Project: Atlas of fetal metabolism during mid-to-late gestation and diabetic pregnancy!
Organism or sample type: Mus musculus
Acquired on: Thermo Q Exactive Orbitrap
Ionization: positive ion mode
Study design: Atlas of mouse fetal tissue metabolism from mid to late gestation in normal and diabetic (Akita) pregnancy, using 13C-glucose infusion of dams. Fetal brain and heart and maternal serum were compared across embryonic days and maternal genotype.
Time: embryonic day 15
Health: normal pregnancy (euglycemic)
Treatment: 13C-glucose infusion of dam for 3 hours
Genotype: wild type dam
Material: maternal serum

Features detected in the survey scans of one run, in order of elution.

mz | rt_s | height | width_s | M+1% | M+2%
167.1537 | 11 | 3.2e4 | 34 | - | -
212.1245 | 14 | 3.1e4 | 27 | - | -
148.0339 | 14 | 3.9e3 | 20 | - | -
182.1646 | 21 | 5.3e3 | 38 | - | -
171.1238 | 21 | 4.0e3 | 27 | - | -
422.1820 | 25 | 4.0e3 | 20 | - | -
408.3664 | 28 | 4.4e3 | 17 | - | -
226.1582 | 28 | 4.3e3 | 17 | - | -
138.0545 | 28 | 4.2e3 | 34 | - | -
526.4288 | 31 | 5.4e3 | 27 | - | -
158.1727 | 31 | 5.0e3 | 27 | - | -
424.1838 | 35 | 5.1e3 | 17 | - | -
91.0544 | 38 | 6.6e3 | 58 | - | -
157.1694 | 42 | 5.0e4 | 51 | - | -
234.0367 | 42 | 5.5e3 | 41 | - | -
295.9712 | 42 | 4.9e3 | 51 | - | -
410.1817 | 42 | 4.7e3 | 65 | - | -
380.3349 | 42 | 3.9e3 | 20 | - | -
295.1641 | 45 | 5.9e3 | 24 | - | -
147.0799 | 45 | 5.3e3 | 48 | - | -
204.1589 | 45 | 4.5e3 | 44 | - | -
204.0859 | 45 | 4.0e3 | 51 | - | -
212.1365 | 49 | 1.6e4 | 41 | - | -
212.0744 | 49 | 1.3e4 | 20 | - | -
173.1278 | 49 | 6.4e3 | 61 | - | -
234.1702 | 49 | 5.5e3 | 41 | - | -
129.0906 | 49 | 4.8e3 | 61 | - | -
422.1821 | 49 | 4.8e3 | 30 | - | -
150.0756 | 49 | 4.0e3 | 37 | - | -
213.0151 | 49 | 3.9e3 | 41 | - | -
118.1200 | 52 | 5.5e3 | 37 | - | -
135.1164 | 52 | 4.7e3 | 44 | - | -
300.9266 | 52 | 4.3e3 | 37 | - | -
215.1380 | 52 | 3.7e3 | 27 | - | -
212.0585 | 55 | 5.4e4 | 61 | - | -
188.0911 | 55 | 4.8e3 | 54 | - | -
199.0958 | 55 | 4.1e3 | 27 | - | -
104.0743 | 55 | 4.0e3 | 34 | - | -
247.2258 | 55 | 3.7e3 | 27 | - | -
122.0962 | 59 | 5.2e3 | 31 | - | -
229.1984 | 59 | 5.0e3 | 44 | - | -
538.0100 | 59 | 4.8e3 | 41 | - | -
338.8825 | 59 | 4.4e3 | 54 | - | -
212.1771 | 62 | 5.1e4 | 30 | - | -
382.0387 | 62 | 5.3e3 | 48 | - | -
388.3401 | 62 | 5.2e3 | 30 | - | -
234.0638 | 62 | 4.8e3 | 48 | - | -
478.0265 | 62 | 4.7e3 | 48 | - | -
236.0804 | 62 | 4.3e3 | 48 | - | -
227.1627 | 62 | 4.3e3 | 38 | - | -
335.1561 | 66 | 5.6e3 | 51 | - | -
435.0371 | 66 | 4.4e3 | 21 | - | -
173.1529 | 66 | 4.3e3 | 44 | - | -
212.0524 | 69 | 1.4e4 | 27 | - | -
134.0807 | 69 | 4.8e3 | 54 | - | -
149.0592 | 69 | 4.3e3 | 41 | - | -
274.1748 | 73 | 2.4e4 | 61 | - | -
122.0268 | 73 | 6.6e3 | 61 | - | -
207.1330 | 73 | 6.0e3 | 61 | - | -
243.1364 | 73 | 4.8e3 | 44 | - | -
212.0618 | 76 | 6.4e4 | 51 | - | -
212.1375 | 76 | 1.3e4 | 24 | - | -
391.9587 | 76 | 1.1e4 | 65 | - | -
288.9378 | 86 | 2.7e5 | 12 | - | -
504.0229 | 89 | 4.1e5 | 18 | - | -
725.4653 | 89 | 4.1e5 | 11 | - | -
540.0266 | 89 | 4.0e5 | 12 | 101 | -
405.7746 | 89 | 3.9e5 | 14 | - | -
568.4551 | 89 | 3.7e5 | 12 | - | -
492.2963 | 89 | 3.0e5 | 14 | - | -
90.0657 | 89 | 3.0e5 | 16 | - | -
407.2624 | 89 | 3.0e5 | 12 | - | -
478.9726 | 89 | 2.8e5 | 12 | 91 | -
491.7943 | 89 | 2.7e5 | 12 | - | -
742.5498 | 91 | 4.1e5 | 25 | - | -
392.7680 | 91 | 3.8e5 | 16 | - | -
804.5500 | 91 | 3.7e5 | 14 | - | -
84.3960 | 91 | 3.6e5 | 28 | - | -
463.7810 | 91 | 3.6e5 | 12 | - | -
820.5822 | 91 | 3.5e5 | 19 | - | -
394.3510 | 91 | 3.4e5 | 25 | - | -
304.2470 | 91 | 3.2e5 | 37 | - | -
280.2009 | 91 | 2.7e5 | 25 | - | -
293.2080 | 91 | 2.4e5 | 19 | - | -
72.0436 | 91 | 2.2e5 | 11 | - | -
312.3245 | 94 | 3.8e5 | 28 | - | -
224.2000 | 94 | 3.7e5 | 28 | - | -
326.3042 | 94 | 3.1e5 | 19 | - | -
563.7342 | 94 | 2.9e5 | 22 | - | -
87.3990 | 94 | 2.8e5 | 11 | - | -
444.3304 | 94 | 2.7e5 | 16 | - | -
532.3832 | 97 | 3.8e5 | 14 | - | -
149.0228 | 97 | 3.2e5 | 60 | - | -
666.4458 | 97 | 3.2e5 | 14 | - | -
703.5724 | 99 | 4.1e5 | 19 | - | -
300.2885 | 99 | 3.4e5 | 22 | - | -
288.2520 | 99 | 3.2e5 | 30 | - | -
226.2158 | 99 | 3.1e5 | 25 | - | -
253.1425 | 99 | 2.6e5 | 28 | - | -
191.1637 | 102 | 3.9e5 | 33 | - | -
